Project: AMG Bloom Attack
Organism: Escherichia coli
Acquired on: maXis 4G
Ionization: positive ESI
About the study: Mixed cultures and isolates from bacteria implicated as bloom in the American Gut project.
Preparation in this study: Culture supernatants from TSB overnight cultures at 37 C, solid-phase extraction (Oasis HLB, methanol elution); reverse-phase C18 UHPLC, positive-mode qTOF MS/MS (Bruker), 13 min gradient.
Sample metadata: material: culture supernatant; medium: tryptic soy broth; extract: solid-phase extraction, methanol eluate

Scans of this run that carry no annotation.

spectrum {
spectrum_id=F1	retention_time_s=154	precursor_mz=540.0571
# mz,Intensity
84.0042,2.9
86.0555,20.0
98.0128,3.6
125.9959,4.9
126.0315,3.0
141.0363,9.1
155.0460,14.5
167.0391,4.0
169.0542,3.1
183.0270,9.7
183.0633,13.3
195.0217,4.0
200.0464,75.1
201.0486,10.0
211.0461,10.1
215.0388,100.0
216.0415,12.1
228.0289,20.4
230.0067,3.2
294.0440,4.9
308.0533,8.1
312.0465,3.2
316.0401,7.4
325.0345,3.3
409.0546,7.0
418.0468,6.7
426.0711,3.1
537.0506,6.1
}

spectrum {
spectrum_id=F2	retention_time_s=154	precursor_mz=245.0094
# mz,Intensity
98.0114,7.3
103.0022,1.4
120.0218,43.1
121.0241,4.8
125.0099,1.0
130.9845,1.1
152.9910,3.5
153.9982,28.4
155.0016,2.1
172.0284,3.2
217.0276,8.3
245.0097,100.0
}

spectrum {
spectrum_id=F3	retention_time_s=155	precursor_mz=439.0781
# mz,Intensity
86.0537,41.7
87.0571,3.2
98.0102,4.2
110.0143,2.5
116.0133,19.2
120.0221,5.1
125.9921,4.3
127.0230,2.8
155.0050,7.4
169.0518,3.3
183.0598,49.9
184.0623,6.8
185.0757,3.3
197.0323,5.6
211.0416,100.0
212.0448,9.5
213.0554,15.8
229.0435,43.0
230.0467,3.1
231.0549,2.7
310.0656,2.6
324.0703,54.4
325.0738,9.5
326.0496,38.7
327.0501,6.6
328.0610,2.9
342.0728,8.8
439.0781,75.2
}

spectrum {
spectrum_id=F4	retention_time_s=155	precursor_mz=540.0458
# mz,Intensity
86.0537,21.6
120.0216,4.0
125.9931,3.0
141.0324,8.3
155.0422,11.7
167.0354,3.3
183.0252,5.6
183.0598,11.8
195.0187,5.5
200.0424,61.9
201.0460,8.8
211.0417,7.4
215.0344,100.0
216.0366,10.5
228.0230,18.9
229.0398,3.2
230.0014,4.5
245.0087,4.3
294.0395,5.5
308.0473,7.8
312.0414,3.7
316.0316,9.4
325.0300,3.5
409.0444,7.5
418.0386,6.1
427.0472,3.7
537.0434,6.1
538.0462,3.4
}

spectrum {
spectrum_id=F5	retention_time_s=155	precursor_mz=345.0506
# mz,Intensity
83.0174,2.4
86.0525,23.1
92.9985,2.2
110.0159,100.0
111.0183,5.0
116.0121,28.6
137.9970,5.3
165.9781,5.7
178.0452,31.9
179.0470,2.9
183.0579,6.3
206.0281,5.0
211.0399,2.9
217.0421,5.8
223.0453,51.9
224.0474,5.2
229.0413,65.7
230.0444,7.9
233.0254,2.1
234.0086,4.9
251.0262,77.5
252.0285,9.6
319.0538,2.4
324.0652,2.8
330.0245,2.6
}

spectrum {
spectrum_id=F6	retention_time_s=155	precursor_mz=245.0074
# mz,Intensity
98.0102,7.3
103.0017,1.6
120.0206,47.3
121.0224,4.6
125.0088,1.0
126.0149,1.2
137.0022,1.7
152.9895,3.9
153.9970,28.8
155.0001,1.4
172.0281,2.9
200.0087,1.2
217.0257,7.4
218.0303,1.4
245.0069,100.0
}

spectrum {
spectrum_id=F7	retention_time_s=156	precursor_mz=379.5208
# mz,Intensity
84.0021,28.3
102.0037,49.6
118.0272,100.0
120.0204,41.3
141.0317,13.0
143.0468,57.1
169.0136,16.0
169.0508,8.2
171.0284,50.3
183.0226,18.5
194.0275,8.7
199.0101,25.4
217.0258,94.6
218.0298,12.2
226.9909,57.6
227.9914,7.2
229.0047,34.4
230.0096,6.7
245.0074,74.2
246.0088,10.2
247.0090,9.9
268.0330,53.2
316.0099,12.9
326.0104,19.6
342.0130,8.3
344.0132,73.2
345.0150,10.3
373.9854,7.1
}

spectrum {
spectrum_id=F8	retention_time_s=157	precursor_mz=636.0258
# mz,Intensity
86.0531,5.4
116.0122,11.2
120.0207,28.4
121.0247,2.6
136.0080,16.6
233.0134,46.5
233.0501,9.9
234.0159,6.3
260.9947,53.6
261.0311,7.8
261.9970,8.2
262.0327,2.1
278.9958,9.6
358.0364,12.1
359.0388,3.1
376.0013,100.0
377.0037,19.4
378.0059,2.5
489.0308,2.8
493.0369,6.7
494.0400,2.1
521.0184,11.5
522.0225,3.8
541.5380,2.1
636.0261,9.4
}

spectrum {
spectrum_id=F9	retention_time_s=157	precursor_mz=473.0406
# mz,Intensity
86.0518,5.5
116.0122,3.6
120.0208,10.8
169.0508,2.1
183.0578,6.2
197.0294,3.2
211.0381,3.3
217.0254,15.6
229.0406,100.0
230.0440,13.1
231.0539,2.4
233.0150,3.1
245.0063,13.8
263.0068,4.2
342.0193,2.4
376.0354,11.3
377.0395,2.4
473.0417,8.8
}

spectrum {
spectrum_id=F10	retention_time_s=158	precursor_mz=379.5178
# mz,Intensity
84.0015,23.3
86.0514,27.4
102.0029,59.7
116.0110,12.6
118.0263,100.0
119.0295,9.3
120.0198,42.7
141.0317,10.2
143.0454,52.0
147.0016,8.4
169.0480,10.5
171.0273,32.4
183.0214,19.7
185.0720,9.8
194.0229,7.3
197.0307,7.6
199.0092,35.4
213.0505,7.0
217.0244,80.0
226.9889,62.6
229.0030,23.2
244.0058,25.7
245.0058,78.4
246.0066,13.2
268.0304,40.0
326.0065,19.1
344.0088,70.7
345.0114,11.1
}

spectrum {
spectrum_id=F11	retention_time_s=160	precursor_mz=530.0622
# mz,Intensity
86.0568,4.2
120.0271,6.3
127.0299,26.9
155.0125,24.0
156.0164,3.2
183.0697,2.1
217.0369,2.9
229.0531,100.0
230.0548,13.3
245.0211,2.7
274.0322,3.9
284.0142,3.1
302.0172,11.1
376.0556,6.3
377.0622,2.4
399.0236,3.5
530.0635,17.5
}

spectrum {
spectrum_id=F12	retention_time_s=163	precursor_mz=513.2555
# mz,Intensity
84.0382,13.5
86.0902,11.9
101.0636,9.2
118.0786,13.5
120.0727,34.6
126.0465,12.3
169.1225,10.1
171.1384,34.9
195.1010,15.8
197.1169,14.9
199.0947,11.3
199.1325,17.1
217.1202,34.4
218.1231,5.8
227.0889,22.9
229.1012,6.4
245.0991,100.0
246.1018,16.5
292.1440,7.7
341.6788,5.5
342.1620,23.2
344.1601,27.3
358.1918,5.9
427.2447,6.2
455.2375,21.1
456.2435,9.4
472.2644,5.9
486.2413,8.2
}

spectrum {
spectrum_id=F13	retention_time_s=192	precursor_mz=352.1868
# mz,Intensity
84.0419,2.6
123.0547,10.2
137.1062,4.2
149.0745,2.2
179.1172,64.2
180.1226,6.0
194.1190,7.1
207.1117,5.1
235.1074,100.0
236.1119,8.8
279.2063,3.0
307.1998,2.0
352.1853,40.8
}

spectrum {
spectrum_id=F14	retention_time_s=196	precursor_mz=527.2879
# mz,Intensity
172.0762,18.4
173.0770,2.1
185.0472,5.8
200.0708,100.0
201.0727,8.9
202.0800,2.1
229.1546,24.0
230.1601,3.6
271.1433,41.1
272.1494,6.8
299.1386,45.7
300.1395,6.2
}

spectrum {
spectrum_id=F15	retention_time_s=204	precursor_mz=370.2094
# mz,Intensity
86.0943,11.9
132.1018,3.7
160.0496,6.8
161.0537,2.4
178.0614,55.4
179.0653,4.6
183.1485,25.0
184.0771,2.3
184.1512,3.5
186.0980,2.3
188.0409,6.9
206.0547,32.6
207.0593,6.3
211.1428,13.6
217.0732,3.4
229.1533,85.1
230.1585,10.4
231.0899,2.0
242.1363,4.0
273.1345,100.0
274.1374,13.2
275.1429,3.1
301.1284,91.0
302.1299,11.6
}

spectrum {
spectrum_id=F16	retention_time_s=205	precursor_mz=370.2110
# mz,Intensity
86.0949,14.4
132.0549,4.1
132.1015,3.4
160.0490,10.2
161.0561,2.0
178.0604,47.6
179.0656,4.1
183.1488,17.5
188.0468,11.9
205.0724,2.5
206.0551,36.2
211.1438,8.4
229.1552,76.6
230.1567,10.3
242.1366,4.1
255.1283,2.0
273.1339,100.0
274.1393,16.3
301.1299,69.9
302.1335,9.2
303.1395,2.5
}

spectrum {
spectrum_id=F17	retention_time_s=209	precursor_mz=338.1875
# mz,Intensity
84.9592,2.4
91.0517,2.7
110.0690,3.0
116.0721,5.8
135.0540,6.1
136.0604,8.6
149.0593,3.5
151.0539,3.0
162.1062,7.2
163.1088,5.7
165.1398,3.7
168.0533,24.4
169.0950,2.9
171.0893,7.9
190.0996,7.4
191.0985,2.4
199.1272,4.2
205.0866,2.5
218.0931,11.4
218.1328,4.1
218.1500,2.9
232.1124,4.0
247.1332,16.1
248.1347,4.2
309.1425,3.4
310.1940,7.8
336.1904,3.9
338.1877,100.0
}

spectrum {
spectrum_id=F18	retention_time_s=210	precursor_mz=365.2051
# mz,Intensity
107.0500,4.8
116.0705,5.8
131.0504,4.6
132.0900,6.7
136.0688,5.2
148.0748,75.6
149.0845,4.6
159.0817,4.4
165.0623,4.6
168.0954,6.8
171.0948,4.5
177.0311,4.6
194.1108,4.5
242.0219,5.1
242.0811,25.5
266.1296,10.9
289.1115,4.9
303.1369,5.2
303.1802,5.2
313.0706,4.5
313.1580,5.4
317.1050,8.6
337.2107,4.9
338.2314,6.1
343.0328,5.7
350.1645,6.7
363.1702,38.2
365.2081,100.0
}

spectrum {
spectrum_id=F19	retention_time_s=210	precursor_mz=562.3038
# mz,Intensity
84.0443,24.7
118.0905,39.5
120.0814,52.2
171.1510,29.5
195.1102,33.1
197.1270,32.7
199.1123,50.2
217.1330,32.3
226.1192,29.1
227.1044,85.3
229.1542,45.4
235.1278,33.1
245.1260,56.2
292.1654,52.6
295.1655,70.5
341.1889,25.9
344.1800,100.0
345.1859,44.2
383.2247,31.1
392.2130,35.9
428.2742,25.1
455.2657,33.1
472.2430,31.9
472.2935,30.7
486.2756,69.7
539.2811,24.7
559.3429,56.2
560.3431,30.7
}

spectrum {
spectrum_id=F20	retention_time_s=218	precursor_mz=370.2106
# mz,Intensity
86.0962,18.6
118.0893,11.9
125.1027,13.0
166.0869,13.0
180.9845,11.3
184.0951,100.0
185.0980,27.8
186.0967,14.2
188.0421,16.2
195.1116,67.8
196.1058,19.7
205.9659,9.9
206.0586,20.9
229.1601,27.0
232.1272,13.0
242.1213,11.3
251.1042,92.2
252.1043,40.6
263.1481,9.9
273.1094,11.0
273.1323,27.5
274.1355,21.4
275.1359,14.5
301.1247,17.1
305.0348,17.7
314.1272,9.0
334.1631,14.2
336.6716,9.9
}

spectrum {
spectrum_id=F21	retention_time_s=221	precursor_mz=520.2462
# mz,Intensity
86.0940,11.4
116.0657,4.8
120.0800,5.2
136.0763,16.6
178.0494,3.6
229.1564,6.7
242.0376,3.4
249.1499,3.9
255.0841,3.7
263.0788,5.1
276.0876,3.7
279.1084,3.6
279.2412,3.5
283.0746,7.4
303.1175,3.5
311.1437,5.2
362.1539,4.3
377.1879,4.5
396.0164,4.8
415.1600,7.0
425.2068,8.0
434.6533,3.6
463.7052,48.2
464.2021,19.2
464.7029,17.2
499.1956,7.7
517.2936,4.3
520.2426,100.0
}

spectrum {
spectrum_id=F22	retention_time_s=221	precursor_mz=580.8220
# mz,Intensity
101.0685,4.1
120.0814,13.5
126.0545,5.6
179.1552,11.2
183.1567,4.1
199.1138,6.6
202.0686,4.4
207.1484,63.0
211.1428,4.1
212.1456,4.4
217.1307,6.8
227.0968,8.2
229.1541,7.6
235.1438,100.0
236.1458,18.0
237.1516,6.2
245.1298,6.0
281.1324,4.4
342.1857,11.6
343.1851,7.8
344.1767,24.6
345.1779,4.4
353.7153,5.6
385.2604,4.6
455.2643,11.3
456.2654,4.2
457.7574,5.2
555.3250,6.8
}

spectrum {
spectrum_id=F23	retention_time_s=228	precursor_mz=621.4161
# mz,Intensity
118.1083,0.6
120.0811,0.9
155.0628,0.6
174.1274,0.7
185.9766,1.1
206.9692,0.8
218.1103,0.7
243.9374,0.9
245.1385,0.7
245.9405,0.9
248.9185,1.3
285.9543,0.8
288.9273,1.1
290.9250,0.7
341.1779,0.8
344.1733,0.6
373.9656,0.8
396.1945,0.6
422.1913,0.6
455.9857,0.8
476.0118,0.7
477.9514,0.6
527.8571,0.7
539.9939,0.8
583.3149,0.7
601.3446,0.8
601.4349,0.7
621.4158,100.0
}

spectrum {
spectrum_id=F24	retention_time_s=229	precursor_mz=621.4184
# mz,Intensity
129.1002,1.3
167.1562,1.3
204.9703,1.8
211.1465,1.5
227.1046,2.1
245.1096,2.0
246.1137,1.6
247.9293,2.7
285.9571,1.7
290.9244,1.7
309.9470,1.4
316.8765,1.7
329.9631,2.4
332.9441,1.8
341.1888,1.6
342.1792,1.8
344.1815,2.7
350.9420,1.3
360.1848,1.5
393.2153,1.3
405.7128,1.4
444.1770,1.5
474.7442,1.6
477.9855,2.1
494.2870,1.6
540.0079,3.3
608.3474,1.5
621.4180,100.0
}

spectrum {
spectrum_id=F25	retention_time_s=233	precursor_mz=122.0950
# mz,Intensity
105.0693,100.0
106.0677,6.6
122.0968,18.4
}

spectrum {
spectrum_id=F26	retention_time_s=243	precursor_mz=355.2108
# mz,Intensity
84.9595,13.9
86.0577,6.8
116.0703,6.8
116.9840,8.0
121.0872,13.0
136.0393,9.3
158.0624,7.4
189.1399,7.1
193.0402,5.2
193.0823,7.1
201.0059,6.8
209.0638,6.5
238.1366,6.5
241.0931,8.3
241.1129,10.5
246.1181,7.4
271.0881,7.7
307.0773,7.1
309.0646,13.9
313.2827,7.1
326.0956,7.1
329.0947,8.3
331.1142,12.0
333.0897,6.5
334.1349,5.9
335.1019,6.2
346.8719,5.9
355.2096,100.0
}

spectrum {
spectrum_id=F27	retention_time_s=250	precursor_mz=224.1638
# mz,Intensity
75.9358,5.3
80.0422,13.4
100.9692,12.0
136.0922,12.4
136.1125,38.3
149.0169,18.7
156.0734,7.2
167.0613,10.0
168.0285,13.9
173.0797,9.1
182.1151,9.1
182.9901,7.2
194.9874,9.1
197.1264,11.5
197.9526,11.5
198.1129,13.4
200.9723,18.2
224.1652,100.0
}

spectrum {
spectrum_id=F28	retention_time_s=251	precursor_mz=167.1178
# mz,Intensity
84.9589,100.0
94.0589,8.6
96.9780,15.3
102.9659,32.0
113.0260,14.9
124.0918,14.4
125.0704,16.2
125.9879,9.9
127.0077,14.0
131.0018,8.6
137.1035,8.1
137.8907,9.0
139.0843,23.9
139.1337,28.4
143.9928,12.6
149.0873,15.3
150.1043,13.1
161.0600,14.4
161.9913,9.0
167.1187,80.2
}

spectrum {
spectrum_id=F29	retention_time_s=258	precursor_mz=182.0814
# mz,Intensity
85.0666,8.7
109.0623,10.8
118.9802,5.6
122.0703,7.6
123.0860,8.3
125.0701,10.4
131.9728,15.6
138.0679,11.1
139.9895,9.0
140.0688,19.1
146.0811,8.7
152.0552,11.8
153.1026,12.2
153.1405,39.2
154.1389,7.3
155.1189,32.6
156.1418,11.1
158.0373,10.4
163.0650,6.9
164.0669,55.2
165.0733,6.2
169.0169,5.6
169.0561,12.2
177.9506,8.7
180.1373,6.9
182.0785,100.0
}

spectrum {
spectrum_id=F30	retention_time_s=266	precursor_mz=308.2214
# mz,Intensity
98.0607,5.9
99.0562,7.9
154.0374,5.7
160.0664,8.6
171.0173,10.1
185.0406,3.2
190.0310,6.9
192.1403,17.7
195.1062,8.6
201.1239,5.4
210.7900,2.7
234.0959,8.1
275.0298,6.2
280.1101,3.9
290.1465,9.1
306.2082,5.7
308.2211,100.0
}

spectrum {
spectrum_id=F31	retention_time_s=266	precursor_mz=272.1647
# mz,Intensity
117.9368,5.7
128.0674,4.0
133.0652,7.1
143.0121,6.1
143.0718,8.8
144.0756,3.8
154.0625,4.2
155.0734,4.0
156.0807,28.3
157.0873,10.5
158.0968,11.7
158.9203,3.8
170.0948,12.4
171.0164,5.0
171.0997,8.6
182.0966,4.8
183.1028,3.8
186.0865,6.3
217.0989,4.8
225.0661,4.0
226.1646,6.7
226.2502,4.0
227.1460,4.4
238.1246,6.9
248.1268,4.8
251.1417,8.0
257.1368,6.1
272.1663,100.0
}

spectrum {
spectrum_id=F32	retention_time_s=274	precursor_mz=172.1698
# mz,Intensity
83.0851,15.1
84.0780,9.2
88.0122,7.7
95.0843,10.8
108.0313,11.4
109.9578,6.8
116.0705,8.6
116.9478,4.3
116.9711,6.8
126.0929,8.0
129.0335,10.8
138.0247,7.4
143.9769,6.8
170.0874,6.2
172.1714,100.0
}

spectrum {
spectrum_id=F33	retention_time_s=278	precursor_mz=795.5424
# mz,Intensity
100.0835,0.6
117.0896,1.3
118.0902,0.7
215.1376,0.6
219.1088,0.8
233.1290,0.6
262.0420,0.5
291.2384,0.7
307.1731,0.7
389.0485,0.6
391.1467,0.7
407.0160,0.5
410.1092,0.7
419.0152,0.6
426.0601,0.6
445.2746,0.7
484.9172,0.5
486.1377,0.5
493.9922,0.6
506.3533,0.5
511.0920,0.5
520.4950,0.8
522.7054,0.6
544.8963,0.6
555.1761,0.6
692.6888,0.6
792.0238,0.9
795.5446,100.0
}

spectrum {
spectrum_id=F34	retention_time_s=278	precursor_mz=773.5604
# mz,Intensity
109.0625,5.4
117.0901,100.0
118.0937,9.3
159.1405,6.2
173.1125,9.7
175.1304,50.6
176.1349,7.1
177.1352,7.6
181.0976,5.0
184.9480,5.0
197.0203,6.0
233.1712,25.6
300.9596,6.2
307.0455,5.7
323.3135,5.0
378.9773,5.0
384.1510,5.9
400.8917,5.2
409.2469,5.5
427.0039,5.4
429.9914,5.7
433.0757,8.1
449.6751,7.4
469.9796,6.0
526.1351,5.5
536.7448,5.0
543.4061,5.0
770.3966,5.5
}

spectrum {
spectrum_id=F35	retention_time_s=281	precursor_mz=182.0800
# mz,Intensity
85.0573,38.3
87.0494,46.7
91.0537,43.3
94.0611,35.0
97.0652,40.0
97.1036,41.7
110.0725,86.7
111.0463,33.3
126.0545,35.0
138.0638,45.0
138.0830,61.7
140.0663,58.3
140.9487,33.3
153.1222,60.0
153.1418,68.3
155.1157,100.0
155.1525,31.7
156.1402,35.0
161.0798,48.3
164.0704,75.0
165.1029,83.3
169.0432,43.3
}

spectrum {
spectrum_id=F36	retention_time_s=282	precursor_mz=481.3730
# mz,Intensity
77.0626,5.3
97.9877,5.7
115.1105,100.0
117.0889,30.5
119.0117,5.0
120.0542,6.4
127.9951,6.9
135.1059,6.4
149.1294,6.7
157.1222,5.5
173.1540,39.5
174.1509,9.6
175.1322,5.3
181.1052,6.2
189.1418,6.0
193.1430,6.9
194.0882,7.3
215.1352,5.0
233.1742,5.0
255.0447,7.3
258.0721,6.7
289.1012,5.3
294.0991,5.5
295.9771,5.3
345.1901,6.0
352.2919,5.3
451.7698,8.5
479.2320,6.7
}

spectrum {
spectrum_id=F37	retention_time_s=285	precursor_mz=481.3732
# mz,Intensity
102.1006,7.8
115.1127,73.4
117.0893,28.9
157.1320,7.5
173.1531,100.0
174.1547,16.2
175.1356,6.9
193.0089,7.5
196.8862,6.6
212.1523,8.4
215.0154,7.5
216.0760,7.2
219.0771,9.0
229.1537,7.2
231.0833,6.6
231.1830,8.1
233.1909,9.2
247.1993,7.5
248.0386,7.2
251.1082,6.6
251.1901,8.4
287.0115,9.0
289.1221,9.2
298.8918,7.2
324.0280,9.0
339.2937,18.5
340.2925,9.2
457.1488,12.4
}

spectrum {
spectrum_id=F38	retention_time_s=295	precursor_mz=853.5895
# mz,Intensity
109.0266,1.1
117.0901,1.0
161.0122,1.4
176.1482,1.2
230.1077,1.0
233.1752,0.9
244.1217,1.0
313.2106,1.4
376.3782,1.2
391.8876,1.3
437.2390,1.5
439.1743,1.2
455.9156,1.2
508.9806,1.5
510.3032,0.9
540.9988,0.9
559.9410,1.2
565.4037,0.9
566.1921,0.9
603.4113,0.9
625.0225,1.0
628.1768,1.3
633.7109,1.0
647.2461,1.0
660.3246,1.0
849.6293,1.2
851.3979,0.9
853.5878,100.0
}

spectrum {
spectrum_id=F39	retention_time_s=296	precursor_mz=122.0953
# mz,Intensity
80.9921,8.8
105.0686,100.0
106.0719,7.8
122.0960,45.1
}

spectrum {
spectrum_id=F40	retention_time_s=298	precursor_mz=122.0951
# mz,Intensity
79.0534,7.1
98.0045,11.7
103.0517,7.1
105.0680,100.0
122.0947,33.7
}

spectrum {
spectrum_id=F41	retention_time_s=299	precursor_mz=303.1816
# mz,Intensity
121.0141,22.1
122.0070,17.6
137.0071,69.9
139.0249,15.1
153.0007,54.8
155.0228,12.6
171.0106,67.3
172.0048,11.1
176.9967,9.5
191.0611,11.6
195.0080,11.1
212.2322,11.1
219.0954,7.5
221.0962,7.0
221.1639,5.5
222.0995,9.5
227.1981,10.6
230.9608,6.5
231.9153,5.5
237.0495,12.1
237.0886,13.6
238.0928,7.5
238.9789,11.1
245.0635,10.1
255.1387,16.1
283.7814,6.0
301.1429,17.1
303.1777,100.0
}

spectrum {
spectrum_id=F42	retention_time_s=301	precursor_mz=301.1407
# mz,Intensity
84.0792,9.1
86.0934,6.3
95.0157,9.7
123.0801,8.2
124.1115,6.9
130.0641,8.2
130.9929,6.9
158.9287,7.6
166.9619,7.3
171.1032,6.0
204.1116,5.4
212.2244,7.3
225.0759,7.9
235.0782,6.3
245.0508,10.6
245.0771,6.0
254.8074,13.9
258.2558,5.4
259.1163,10.6
261.1127,8.2
277.2663,7.3
282.2408,6.0
285.0337,6.0
292.7022,6.6
297.0228,6.9
299.0880,8.5
299.1907,8.8
301.1419,100.0
}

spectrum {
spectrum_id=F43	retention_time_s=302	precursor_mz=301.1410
# mz,Intensity
106.0504,12.3
165.1639,8.6
169.1298,13.8
172.9542,7.8
186.0400,6.3
208.1004,4.8
210.1740,12.6
212.0992,8.9
221.1046,7.8
227.0422,7.8
228.8122,4.8
237.1182,9.3
239.0118,10.0
245.0811,11.5
254.0797,11.2
258.2807,11.9
261.0565,14.5
275.1764,8.6
277.0004,9.3
285.0198,11.9
289.0924,8.6
297.1510,7.8
298.7923,4.8
299.0564,5.9
301.1421,100.0
}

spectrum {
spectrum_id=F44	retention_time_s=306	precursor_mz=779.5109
# mz,Intensity
101.0644,2.1
197.1303,1.4
199.1188,0.8
206.0225,1.1
230.1158,1.0
271.1551,0.9
272.0591,1.3
276.1956,1.0
295.0063,0.9
302.0946,1.0
303.0827,0.9
343.1118,0.9
379.0493,0.8
427.8642,1.1
436.6637,0.8
439.0457,1.2
465.9987,0.8
492.7019,0.9
505.7460,0.8
519.7000,0.9
527.5455,1.0
549.9981,1.1
559.1174,1.4
620.2620,1.0
634.2628,0.9
708.9458,0.8
777.4892,1.0
779.5153,100.0
}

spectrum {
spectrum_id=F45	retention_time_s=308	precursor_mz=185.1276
# mz,Intensity
86.0975,16.1
105.0390,13.3
107.0306,10.4
112.1089,19.4
114.9528,18.5
115.0246,11.8
115.0942,12.3
116.9731,8.1
130.0492,12.8
132.9668,8.1
140.1052,14.2
143.9567,15.6
149.0081,9.5
155.9837,11.4
156.1239,14.7
157.1441,9.0
161.0684,14.7
162.9853,9.5
165.1405,11.8
166.9882,6.6
170.0064,11.8
180.0229,12.8
185.1292,100.0
}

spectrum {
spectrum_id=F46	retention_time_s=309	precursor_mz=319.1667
# mz,Intensity
86.0969,13.0
107.0503,6.1
133.0981,6.8
136.0819,11.9
142.0858,6.1
151.0930,9.9
187.0887,5.8
201.8450,10.6
211.0448,4.4
211.1441,10.2
215.0782,10.6
216.0437,8.9
225.0533,5.5
244.0145,7.8
247.0685,5.1
274.2068,4.8
275.0238,3.8
277.0390,9.9
277.1055,5.8
289.1248,10.9
299.7855,10.2
317.1207,7.5
317.2061,8.9
319.1659,100.0
}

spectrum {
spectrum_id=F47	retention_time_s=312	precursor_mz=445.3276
# mz,Intensity
81.0684,10.4
87.0432,19.8
99.0774,25.0
117.0905,100.0
118.0938,11.1
125.0295,10.4
146.1080,10.4
159.1342,8.7
173.1176,9.0
175.1287,27.8
176.1374,18.1
187.0467,8.3
214.9946,9.0
226.0403,8.7
229.0946,11.5
256.0751,13.9
259.0459,8.3
262.9115,8.7
266.9543,16.3
300.0668,10.4
309.2225,28.5
330.1664,8.3
345.6868,9.0
363.0335,9.4
371.6749,8.7
393.9090,12.8
419.6583,9.4
422.1506,10.8
}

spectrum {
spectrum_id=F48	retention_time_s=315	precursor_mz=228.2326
# mz,Intensity
84.0853,3.7
86.0975,7.8
97.0645,2.9
125.0671,9.2
127.0873,3.5
144.9643,3.2
181.1008,11.9
181.9765,3.0
182.1582,4.0
185.9568,2.4
186.9975,3.7
197.1320,3.8
203.0784,4.0
211.1130,4.3
217.0046,2.5
228.2329,100.0
}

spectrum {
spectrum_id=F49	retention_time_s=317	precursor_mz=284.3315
# mz,Intensity
85.0642,7.0
111.0937,9.9
115.0369,10.2
139.0231,6.4
139.1023,5.8
150.0956,4.4
156.9638,7.3
160.0835,5.6
170.0442,6.7
178.1643,7.0
184.1133,6.7
199.2102,4.7
201.0346,6.1
240.9943,10.2
241.1239,3.2
244.8844,3.2
245.1284,4.7
245.2129,8.8
249.7653,5.6
250.7654,4.7
251.0537,4.4
251.9605,4.7
260.1458,6.4
262.8303,6.7
284.3336,100.0
}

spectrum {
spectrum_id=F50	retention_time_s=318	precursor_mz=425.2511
# mz,Intensity
87.0384,5.8
116.0112,5.3
201.9456,6.8
211.1377,5.3
212.0806,5.3
215.1375,6.8
223.1535,4.6
249.8874,5.1
265.1272,4.8
280.9056,5.3
288.1898,5.6
290.1108,4.4
298.0612,6.1
301.2108,10.7
301.8757,5.6
308.0860,3.1
313.3164,6.1
320.8460,3.6
331.0491,9.4
345.0889,5.8
371.1945,3.6
390.9528,5.1
394.6657,7.3
399.2332,9.4
405.0350,5.6
407.3380,4.4
423.4364,11.1
425.2507,100.0
}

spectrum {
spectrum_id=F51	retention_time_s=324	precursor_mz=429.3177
# mz,Intensity
81.0651,4.4
84.0800,4.7
101.0595,2.9
109.1011,2.9
153.0696,4.7
162.0955,4.3
165.0853,2.7
176.0823,2.7
199.9798,2.8
217.0101,3.3
231.0828,3.3
272.1631,2.5
285.0434,4.0
291.1086,3.7
295.9999,3.5
303.1639,2.4
311.1104,3.9
311.2852,2.4
316.8337,3.4
320.0959,3.2
338.8494,3.5
340.1217,2.7
356.9138,4.0
357.9680,4.5
383.0866,3.0
408.0303,4.3
427.2599,2.7
429.3185,100.0
}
